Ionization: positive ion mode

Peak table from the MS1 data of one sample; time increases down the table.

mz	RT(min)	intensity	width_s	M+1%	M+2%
506.450	14.77	1.0e2	13	51	-
516.442	14.77	6.9e1	4	-	-
512.400	14.77	6.3e1	10	-	-
590.545	14.77	5.4e1	8	-	-
498.481	14.77	4.2e1	9	-	-
561.498	14.77	3.8e1	3	-	-
547.487	14.77	3.7e1	10	-	-
492.437	14.77	1.3e2	16	-	-
470.449	14.77	6.2e1	7	-	-
540.525	14.77	4.1e1	4	-	-
557.442	14.77	3.5e1	10	-	-
497.472	14.77	3.4e1	5	-	-
241.880	14.77	3.3e1	8	-	-
481.435	14.78	7.1e1	3	-	-
479.427	14.78	6.4e1	19	-	-
462.393	14.78	5.7e1	12	-	-
335.271	14.78	4.4e1	4	-	-
474.394	14.78	4.2e1	6	-	-
144.982	14.78	4.0e1	12	-	-
615.463	14.78	3.8e1	5	-	-
528.401	14.79	1.0e2	14	-	-
542.432	14.79	6.6e1	6	-	-
488.409	14.79	5.4e1	18	-	-
616.448	14.79	4.2e1	6	-	-
505.448	14.80	5.7e1	4	-	-
618.563	14.80	4.2e1	4	-	-
409.350	14.80	3.0e1	12	-	-
548.497	14.81	7.3e1	5	-	-
580.552	14.81	5.8e1	9	-	-
469.441	14.81	5.1e1	10	-	-
491.429	14.81	4.3e1	2	-	-
521.475	14.81	3.7e1	11	-	-
441.414	14.81	3.6e1	11	-	-
484.370	14.82	9.3e1	5	-	-
576.522	14.82	6.5e1	6	-	-
568.550	14.82	4.6e1	12	-	-
628.478	14.82	4.4e1	11	-	-
596.589	14.82	4.3e1	4	-	-
607.579	14.82	2.9e1	8	-	-
516.435	14.82	7.3e1	3	-	-
500.405	14.82	4.8e1	7	-	-
437.367	14.82	3.8e1	8	-	-
550.510	14.83	7.5e1	18	-	-
396.324	14.83	5.0e1	4	-	-
477.409	14.83	5.0e1	20	-	-
540.419	14.83	4.9e1	4	-	-
507.462	14.84	5.8e1	5	-	-
563.507	14.84	5.3e1	5	-	-
565.523	14.84	4.6e1	12	-	-
485.378	14.84	4.5e1	5	-	-
527.412	14.84	4.3e1	5	-	-
646.602	14.84	3.4e1	10	-	-
449.376	14.84	3.2e1	8	-	-
313.899	14.84	3.0e1	7	-	-
453.403	14.85	6.9e1	20	-	-
702.511	14.85	6.8e1	2	-	-
484.473	14.85	5.6e1	4	-	-
423.335	14.85	5.0e1	7	-	-
487.366	14.85	4.8e1	13	-	-
394.335	14.85	4.5e1	9	-	-
486.385	14.85	3.8e1	8	-	-
716.514	14.85	3.7e1	12	-	-
454.426	14.86	1.2e2	8	-	-
454.355	14.86	6.4e1	10	-	-
442.424	14.86	6.1e1	23	-	-
582.559	14.86	5.4e1	3	-	-
561.491	14.86	4.2e1	8	-	-
149.025	14.86	4.0e1	11	-	-
659.493	14.86	3.8e1	11	-	-
411.345	14.86	3.6e1	7	-	-
672.512	14.86	3.1e1	4	-	-
377.311	14.86	3.0e1	7	-	-
498.383	14.87	6.9e1	5	-	-
535.487	14.87	4.1e1	10	-	-
553.533	14.87	3.7e1	15	-	-
575.507	14.87	3.4e1	10	-	-
595.569	14.87	3.2e1	11	-	-
539.521	14.87	3.0e1	7	-	-
284.906	14.87	8.3e1	11	-	-
479.414	14.87	7.1e1	5	-	-
584.464	14.87	5.8e1	4	-	-
245.877	14.87	5.2e1	8	-	-
527.422	14.87	4.9e1	23	-	-
156.993	14.87	3.1e1	7	-	-
639.255	14.87	2.9e1	4	-	-
542.437	14.88	6.3e1	5	-	-
142.990	14.88	4.8e1	28	-	-
703.519	14.88	3.4e1	6	-	-
638.633	14.88	3.3e1	3	-	-
368.306	14.88	2.9e1	3	-	-
410.344	14.89	9.6e1	24	-	-
476.412	14.89	8.9e1	6	-	-
512.393	14.89	7.3e1	9	-	-
634.610	14.89	5.1e1	5	-	-
115.963	14.89	4.6e1	3	-	-
519.452	14.90	6.2e1	14	-	-
746.527	14.90	5.3e1	4	-	-
558.474	14.90	5.0e1	3	-	-
567.538	14.90	4.2e1	6	-	-
174.959	14.90	3.6e1	6	-	-
